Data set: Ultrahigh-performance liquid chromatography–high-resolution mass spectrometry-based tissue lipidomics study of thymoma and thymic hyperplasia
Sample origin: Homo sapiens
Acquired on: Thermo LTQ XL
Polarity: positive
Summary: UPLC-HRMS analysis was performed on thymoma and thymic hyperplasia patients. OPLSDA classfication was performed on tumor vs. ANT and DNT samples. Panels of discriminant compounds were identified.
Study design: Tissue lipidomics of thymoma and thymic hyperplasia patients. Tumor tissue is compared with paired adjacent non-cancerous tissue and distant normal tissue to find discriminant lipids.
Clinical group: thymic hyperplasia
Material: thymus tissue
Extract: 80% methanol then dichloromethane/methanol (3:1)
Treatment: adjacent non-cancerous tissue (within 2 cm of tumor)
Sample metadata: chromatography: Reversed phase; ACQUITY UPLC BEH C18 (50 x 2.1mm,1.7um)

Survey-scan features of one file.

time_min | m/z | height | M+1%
12.59 | 132.101 | 8.8e4 | -
12.61 | 610.622 | 9.5e3 | -
12.64 | 118.086 | 9.4e4 | 4
12.64 | 565.564 | 7.4e3 | -
12.66 | 620.596 | 4.7e4 | 30
12.66 | 776.614 | 2.8e4 | 39
12.66 | 822.597 | 8.2e3 | 69
12.68 | 791.624 | 1.5e4 | 43
12.69 | 772.583 | 5.0e4 | 43
12.69 | 862.534 | 8.6e3 | -
12.69 | 664.652 | 8.5e3 | -
12.71 | 950.509 | 8.8e3 | 46
12.71 | 167.012 | 7.8e3 | -
12.75 | 768.548 | 1.9e4 | 39
12.75 | 196.804 | 7.7e3 | -
12.76 | 663.648 | 1.8e4 | -
12.76 | 614.557 | 1.7e4 | 42
12.78 | 746.592 | 1.9e4 | 44
12.78 | 618.591 | 1.3e4 | -
12.78 | 796.582 | 1.3e4 | -
12.80 | 118.086 | 9.3e4 | -
12.80 | 643.632 | 9.8e3 | 41
12.83 | 598.575 | 1.7e4 | -
12.85 | 756.631 | 9.0e3 | -
12.85 | 605.522 | 8.0e3 | -
12.85 | 665.664 | 7.9e3 | 47
12.89 | 504.512 | 3.2e4 | -
12.94 | 118.086 | 9.4e4 | -
12.94 | 787.666 | 2.2e4 | 46
12.94 | 130.086 | 1.8e4 | -
12.94 | 505.515 | 1.1e4 | 19
12.94 | 812.613 | 1.0e4 | 55
12.94 | 240.268 | 9.4e3 | 20
12.94 | 825.652 | 7.9e3 | -
12.98 | 581.596 | 2.5e4 | 30
12.99 | 824.649 | 1.3e4 | -
13.03 | 174.160 | 8.5e4 | -
13.03 | 100.111 | 2.0e4 | -
13.03 | 143.154 | 1.1e4 | -
13.05 | 132.101 | 8.3e4 | -
13.05 | 137.045 | 1.4e4 | -
13.07 | 652.548 | 9.6e3 | 37
13.08 | 761.651 | 9.6e4 | 37
13.10 | 680.580 | 2.7e4 | 45
13.12 | 530.527 | 1.5e4 | -
13.14 | 117.138 | 3.3e4 | 5
13.16 | 607.611 | 2.4e4 | 33
13.20 | 171.149 | 4.1e4 | -
13.20 | 845.606 | 2.4e4 | 22
13.21 | 145.169 | 7.9e4 | -
13.21 | 111.091 | 3.7e4 | -
13.23 | 113.107 | 5.3e4 | -
13.23 | 139.122 | 1.2e4 | -
13.25 | 844.604 | 5.9e4 | -
13.25 | 460.267 | 8.8e3 | -
13.29 | 125.107 | 2.2e4 | -
13.31 | 831.693 | 7.5e4 | 39
13.31 | 502.496 | 7.8e3 | -
13.34 | 118.086 | 9.6e4 | -
13.34 | 732.612 | 2.4e4 | 37
13.38 | 704.580 | 8.4e3 | 48
13.40 | 818.589 | 6.3e4 | -
13.42 | 787.252 | 4.1e4 | 55
13.42 | 775.657 | 2.5e4 | -
13.43 | 118.086 | 9.5e4 | -
13.43 | 132.101 | 8.3e4 | -
13.43 | 145.169 | 7.6e4 | -
13.43 | 776.613 | 1.2e4 | 52
13.45 | 174.160 | 9.4e4 | -
13.45 | 819.591 | 2.2e4 | 27
13.45 | 706.595 | 1.6e4 | 40
13.45 | 763.215 | 1.1e4 | 25
13.47 | 786.251 | 6.9e4 | -
13.49 | 250.956 | 4.0e4 | -
13.49 | 633.627 | 8.0e3 | 37
13.51 | 145.169 | 7.7e4 | -
13.54 | 132.101 | 8.2e4 | -
13.56 | 118.086 | 9.8e4 | -
13.56 | 825.680 | 1.5e4 | 48
13.58 | 802.629 | 2.6e4 | 43
13.58 | 103.122 | 1.8e4 | -
13.58 | 195.122 | 1.4e4 | -
13.58 | 805.675 | 8.7e3 | 48
13.60 | 130.158 | 2.6e4 | -
13.63 | 132.101 | 7.9e4 | -
13.63 | 324.216 | 2.9e4 | -
13.63 | 110.059 | 1.2e4 | -
13.67 | 866.660 | 1.1e4 | 49
13.71 | 116.106 | 1.2e4 | -
13.73 | 145.169 | 6.9e4 | -
13.73 | 274.274 | 3.1e4 | -
13.78 | 614.570 | 5.2e4 | 26
13.78 | 850.665 | 2.3e4 | 59
13.85 | 145.169 | 6.2e4 | -
13.85 | 586.539 | 1.9e4 | 38
13.85 | 126.054 | 8.2e3 | -
13.87 | 598.575 | 1.0e4 | 46
13.89 | 690.602 | 8.2e4 | 30
13.89 | 358.367 | 3.3e4 | 15
13.89 | 792.668 | 2.3e4 | 50
13.89 | 756.612 | 1.4e4 | 57
13.89 | 726.621 | 1.2e4 | 44
13.89 | 728.579 | 8.1e3 | 58
13.90 | 480.306 | 9.7e3 | 29
13.92 | 782.604 | 5.1e4 | 40
13.92 | 762.599 | 4.5e4 | 32
13.92 | 824.650 | 4.5e4 | 43
13.92 | 330.336 | 2.8e4 | -
13.92 | 530.345 | 2.0e4 | 27
13.92 | 764.637 | 1.5e4 | 42
13.97 | 876.683 | 8.5e4 | 49
13.97 | 617.509 | 1.1e4 | 38
13.97 | 790.652 | 1.1e4 | 57
13.99 | 430.407 | 1.8e4 | -
13.99 | 775.761 | 8.1e3 | 65
14.01 | 384.346 | 5.3e4 | -
14.01 | 123.055 | 4.6e4 | -
14.03 | 818.683 | 2.0e4 | 51
14.03 | 643.525 | 7.6e3 | 48
14.06 | 634.611 | 1.7e4 | 41
14.06 | 922.767 | 9.0e3 | 60
14.06 | 1151.810 | 8.6e3 | 62
14.08 | 116.143 | 4.2e4 | -
14.08 | 1134.784 | 2.5e4 | 61
14.08 | 221.060 | 1.2e4 | -
14.10 | 948.783 | 1.8e4 | -
14.10 | 950.799 | 9.0e3 | 75
14.10 | 730.571 | 8.4e3 | 48
14.12 | 660.638 | 1.3e4 | 44
14.12 | 827.668 | 1.2e4 | 29
14.13 | 760.583 | 1.4e4 | 48
14.13 | 976.814 | 1.1e4 | 67
14.15 | 623.644 | 8.0e4 | 33
14.15 | 516.424 | 2.0e4 | 24
14.15 | 949.786 | 1.2e4 | -
14.15 | 572.486 | 8.4e3 | -
14.15 | 801.683 | 7.6e3 | 44
14.17 | 708.510 | 3.8e4 | 40
14.17 | 1108.769 | 3.3e4 | 74
14.17 | 800.653 | 3.0e4 | 43
14.17 | 544.455 | 1.5e4 | 33
14.17 | 974.798 | 9.7e3 | 71
14.17 | 656.579 | 9.0e3 | -
14.17 | 1125.795 | 8.7e3 | 82
14.17 | 848.693 | 8.7e3 | 69
14.19 | 664.585 | 2.1e4 | 43
14.19 | 692.616 | 1.3e4 | 49
14.19 | 946.766 | 9.3e3 | 75
14.19 | 196.807 | 9.2e3 | -
14.20 | 595.611 | 1.4e4 | 44
14.20 | 716.638 | 1.3e4 | -
14.20 | 688.606 | 1.1e4 | 43
14.20 | 506.527 | 1.0e4 | -
14.22 | 852.680 | 4.2e4 | 54
14.22 | 630.617 | 1.7e4 | 45
14.22 | 1017.622 | 7.8e3 | -
14.25 | 883.644 | 7.6e4 | 47
14.25 | 813.611 | 7.3e4 | 34
14.25 | 813.756 | 6.8e4 | 35
14.25 | 814.752 | 3.7e4 | 32
14.25 | 815.719 | 2.7e4 | -
14.25 | 813.910 | 9.6e3 | 76
14.25 | 813.328 | 9.1e3 | -
14.25 | 814.020 | 7.9e3 | 93
14.27 | 835.662 | 8.9e4 | 48
14.27 | 825.658 | 3.9e4 | 113
14.27 | 814.611 | 3.5e4 | 27
14.27 | 732.588 | 2.0e4 | 33
14.27 | 814.806 | 1.4e4 | 48
14.27 | 813.445 | 1.3e4 | 84
14.27 | 813.893 | 1.3e4 | 75
14.27 | 813.410 | 1.3e4 | 97
14.27 | 814.841 | 1.2e4 | 45
14.27 | 814.832 | 1.1e4 | 47
14.27 | 814.894 | 9.5e3 | -
14.27 | 833.155 | 8.1e3 | -
14.28 | 203.423 | 2.7e4 | 21
14.28 | 203.549 | 1.9e4 | -
14.28 | 814.788 | 1.8e4 | 41
14.28 | 813.453 | 1.6e4 | 200
14.28 | 813.427 | 1.3e4 | 99
14.28 | 814.885 | 1.2e4 | -
14.28 | 813.374 | 1.2e4 | 128
14.28 | 813.462 | 1.1e4 | 201
14.28 | 813.278 | 1.1e4 | -
14.28 | 812.689 | 1.0e4 | 91
14.28 | 814.104 | 1.0e4 | -
14.28 | 813.295 | 1.0e4 | -
14.28 | 813.392 | 9.9e3 | 118
14.28 | 813.304 | 9.2e3 | -
14.28 | 814.937 | 8.8e3 | -
14.28 | 814.969 | 8.8e3 | -
14.28 | 813.974 | 8.7e3 | 51
14.28 | 814.952 | 8.2e3 | -
14.28 | 814.087 | 7.8e3 | -
14.28 | 814.007 | 7.8e3 | 124
14.30 | 814.719 | 8.5e4 | 24
14.30 | 814.755 | 1.9e4 | -
14.30 | 196.805 | 1.9e4 | -
14.30 | 813.436 | 1.5e4 | 72
14.30 | 814.815 | 1.3e4 | -
14.30 | 203.674 | 1.2e4 | -
14.30 | 813.400 | 1.1e4 | 109
14.30 | 813.418 | 1.1e4 | 123
14.30 | 813.315 | 9.6e3 | -
14.30 | 814.022 | 9.3e3 | 78
14.30 | 815.919 | 9.0e3 | -
14.30 | 813.287 | 8.3e3 | -
14.30 | 815.069 | 8.1e3 | -
14.30 | 813.961 | 7.8e3 | 56
14.30 | 813.261 | 7.7e3 | -
14.30 | 816.050 | 7.4e3 | 88
14.31 | 787.705 | 5.4e4 | -
14.31 | 813.633 | 4.9e4 | 49
14.31 | 972.729 | 2.8e4 | 53
14.31 | 813.567 | 2.5e4 | 69
14.31 | 813.859 | 1.9e4 | 42
14.31 | 814.796 | 1.6e4 | 44
14.31 | 814.773 | 1.6e4 | -
14.31 | 851.636 | 1.2e4 | -
14.31 | 813.383 | 1.1e4 | 139
14.31 | 813.334 | 9.2e3 | -
14.31 | 198.685 | 8.9e3 | -
14.31 | 813.350 | 8.6e3 | 74
14.33 | 843.662 | 2.4e4 | -
14.33 | 273.493 | 1.4e4 | -
14.33 | 531.523 | 1.3e4 | -
14.33 | 200.132 | 1.1e4 | -
14.33 | 429.278 | 8.9e3 | -
14.33 | 787.508 | 8.8e3 | 71
14.35 | 813.624 | 4.3e4 | 56
14.35 | 787.752 | 2.4e4 | 41
14.35 | 812.654 | 2.1e4 | 135
14.35 | 196.808 | 2.0e4 | -
14.35 | 892.675 | 1.5e4 | 79
14.35 | 814.549 | 8.7e3 | -
14.36 | 283.741 | 1.7e4 | -
14.36 | 198.692 | 1.3e4 | -
14.36 | 197.170 | 1.1e4 | -
14.36 | 794.759 | 9.2e3 | -
14.36 | 788.828 | 8.5e3 | -
14.36 | 557.537 | 8.4e3 | -
14.36 | 787.356 | 8.2e3 | 134
14.36 | 787.431 | 7.8e3 | 62
14.38 | 857.628 | 5.0e4 | 52
14.38 | 647.456 | 4.7e4 | 47
14.38 | 594.580 | 3.2e4 | 43
14.38 | 478.496 | 2.2e4 | 28
14.38 | 196.920 | 2.0e4 | 16
14.38 | 799.645 | 1.8e4 | 109
14.38 | 788.729 | 1.8e4 | -
14.38 | 866.658 | 1.4e4 | 69
14.38 | 198.691 | 1.2e4 | -
14.38 | 788.793 | 8.9e3 | -
14.38 | 787.414 | 7.9e3 | 101
14.38 | 197.045 | 7.8e3 | -
14.39 | 809.648 | 4.6e4 | 37
14.39 | 842.658 | 4.1e4 | -
14.39 | 1193.470 | 1.0e4 | 92
14.39 | 787.424 | 8.1e3 | 60
14.41 | 787.714 | 7.1e4 | 48
14.41 | 787.618 | 4.4e4 | 34
14.41 | 632.631 | 3.2e4 | 35
14.41 | 946.714 | 2.3e4 | 62
14.41 | 628.548 | 1.6e4 | 42
14.41 | 789.638 | 1.1e4 | -
14.41 | 198.688 | 1.1e4 | -
14.41 | 628.599 | 8.2e3 | -
14.42 | 787.440 | 8.7e3 | -
14.44 | 654.564 | 4.7e4 | 33
14.44 | 691.668 | 2.2e4 | 50
14.44 | 196.801 | 1.4e4 | -
14.46 | 665.653 | 3.1e4 | 34
14.46 | 771.635 | 9.4e3 | 35
14.47 | 521.539 | 7.4e4 | 29
14.47 | 682.596 | 3.1e4 | 53
14.47 | 868.675 | 2.3e4 | 59
14.47 | 813.742 | 1.6e4 | -
14.47 | 494.563 | 8.2e3 | 33
14.49 | 266.284 | 7.8e4 | 11
14.49 | 595.611 | 1.7e4 | 43
14.49 | 661.641 | 9.4e3 | -
14.50 | 698.253 | 3.3e4 | 49
14.50 | 547.554 | 3.1e4 | 36
14.50 | 752.638 | 1.1e4 | 41
14.50 | 576.580 | 8.1e3 | -
14.52 | 622.611 | 5.8e4 | 27
14.52 | 111.091 | 2.0e4 | -
14.52 | 751.762 | 1.5e4 | 65
14.52 | 196.807 | 1.2e4 | -
14.52 | 516.423 | 1.1e4 | -
14.52 | 778.653 | 9.2e3 | -
14.52 | 550.565 | 8.8e3 | 35
14.54 | 902.695 | 1.3e4 | 54
14.54 | 544.455 | 1.3e4 | 36
14.54 | 806.685 | 1.1e4 | 71
14.55 | 800.615 | 9.5e4 | 42
14.55 | 956.788 | 1.8e4 | 74
14.55 | 780.669 | 9.7e3 | -
14.57 | 642.587 | 8.0e3 | 54
14.59 | 691.681 | 1.1e4 | 38
14.60 | 824.612 | 2.0e4 | 47
14.60 | 952.814 | 1.8e4 | 59
14.60 | 760.643 | 1.1e4 | 67
14.60 | 646.622 | 1.0e4 | 38
14.60 | 583.611 | 8.8e3 | -
14.60 | 661.656 | 8.2e3 | -
14.60 | 955.774 | 8.1e3 | -
14.60 | 273.493 | 7.5e3 | -
14.62 | 924.782 | 2.3e4 | 56
14.62 | 732.611 | 1.0e4 | 56
14.62 | 592.600 | 8.4e3 | -
14.62 | 876.680 | 7.7e3 | 53
14.63 | 522.595 | 1.9e4 | -
14.63 | 506.527 | 1.7e4 | 47
14.63 | 104.106 | 1.6e4 | -
14.63 | 1122.781 | 1.0e4 | 66
14.63 | 826.629 | 9.3e3 | 58
14.63 | 926.739 | 8.5e3 | -
14.65 | 556.542 | 1.2e4 | 36
14.65 | 885.658 | 1.2e4 | 47
14.67 | 794.685 | 8.6e4 | 40
14.67 | 268.299 | 6.8e4 | 12
14.67 | 766.654 | 5.1e4 | 48
14.67 | 558.558 | 1.1e4 | 34
14.67 | 815.733 | 8.6e3 | -
14.67 | 740.636 | 8.5e3 | 61
14.68 | 872.633 | 3.1e4 | 42
14.68 | 549.570 | 2.8e4 | 35
14.68 | 115.122 | 2.1e4 | -
14.70 | 820.699 | 5.7e4 | 45
14.70 | 792.669 | 3.4e4 | 51
14.70 | 860.268 | 3.2e4 | 73
14.70 | 130.158 | 1.7e4 | -
14.70 | 841.712 | 9.3e3 | -
14.72 | 950.798 | 2.6e4 | 64
14.72 | 660.638 | 2.0e4 | -
14.72 | 978.829 | 1.3e4 | 73
14.72 | 572.486 | 9.9e3 | -
14.72 | 1044.764 | 8.5e3 | 74
14.73 | 577.601 | 1.7e4 | 50
14.73 | 801.748 | 1.1e4 | -
14.75 | 976.812 | 1.2e4 | -
14.75 | 960.729 | 9.0e3 | 52
14.75 | 1025.822 | 8.8e3 | 87
14.77 | 871.644 | 3.8e4 | 32
14.77 | 833.707 | 3.6e4 | 53
14.77 | 938.777 | 1.4e4 | 64
14.77 | 608.595 | 1.4e4 | 37
14.77 | 200.423 | 8.2e3 | -
14.78 | 823.662 | 2.6e4 | 44
14.78 | 802.714 | 1.7e4 | -
14.78 | 972.782 | 7.7e3 | -
14.80 | 196.804 | 1.2e4 | -
14.82 | 776.651 | 4.0e4 | 35
14.82 | 948.782 | 2.7e4 | 58
14.82 | 620.631 | 2.4e4 | 33
14.82 | 920.751 | 1.6e4 | 52
14.82 | 829.685 | 1.3e4 | 49
14.82 | 910.746 | 1.3e4 | 63
14.83 | 852.681 | 7.6e4 | 45
14.83 | 679.669 | 2.5e4 | 36
14.83 | 904.712 | 1.5e4 | 42
14.83 | 946.767 | 1.3e4 | 66
14.83 | 530.345 | 1.1e4 | -
14.83 | 667.506 | 9.9e3 | 44
14.85 | 598.574 | 1.9e4 | -
14.85 | 619.525 | 1.9e4 | 34
14.85 | 974.797 | 1.4e4 | 88
14.85 | 550.626 | 1.2e4 | 45
14.85 | 623.642 | 1.0e4 | -
14.85 | 579.533 | 7.8e3 | -
14.86 | 429.404 | 5.2e4 | 19
14.86 | 250.956 | 4.3e4 | -
14.86 | 680.478 | 3.5e4 | 37
14.86 | 518.527 | 2.7e4 | 26
14.86 | 666.600 | 1.7e4 | 47
14.86 | 791.793 | 1.3e4 | 60
14.86 | 254.284 | 7.5e3 | -
14.88 | 708.509 | 6.4e4 | 41
14.88 | 854.697 | 5.7e4 | 47
14.88 | 668.616 | 4.7e4 | 39
14.88 | 274.274 | 2.4e4 | -
14.88 | 636.627 | 1.7e4 | 46
14.88 | 802.661 | 1.2e4 | -
14.88 | 876.724 | 1.2e4 | 60
14.88 | 878.740 | 1.1e4 | 60
14.88 | 1001.821 | 9.9e3 | 67
14.88 | 600.517 | 7.8e3 | -
14.90 | 436.341 | 6.1e4 | -
14.91 | 677.690 | 6.6e4 | 33
14.91 | 992.844 | 1.2e4 | -
14.93 | 1136.800 | 6.9e4 | 72
14.93 | 1153.825 | 1.7e4 | 67
14.93 | 568.564 | 1.1e4 | -
14.95 | 904.757 | 6.1e4 | 51
14.95 | 145.169 | 5.0e4 | -
14.95 | 798.679 | 3.6e4 | 44
14.95 | 828.682 | 2.2e4 | -
14.95 | 221.060 | 1.6e4 | -
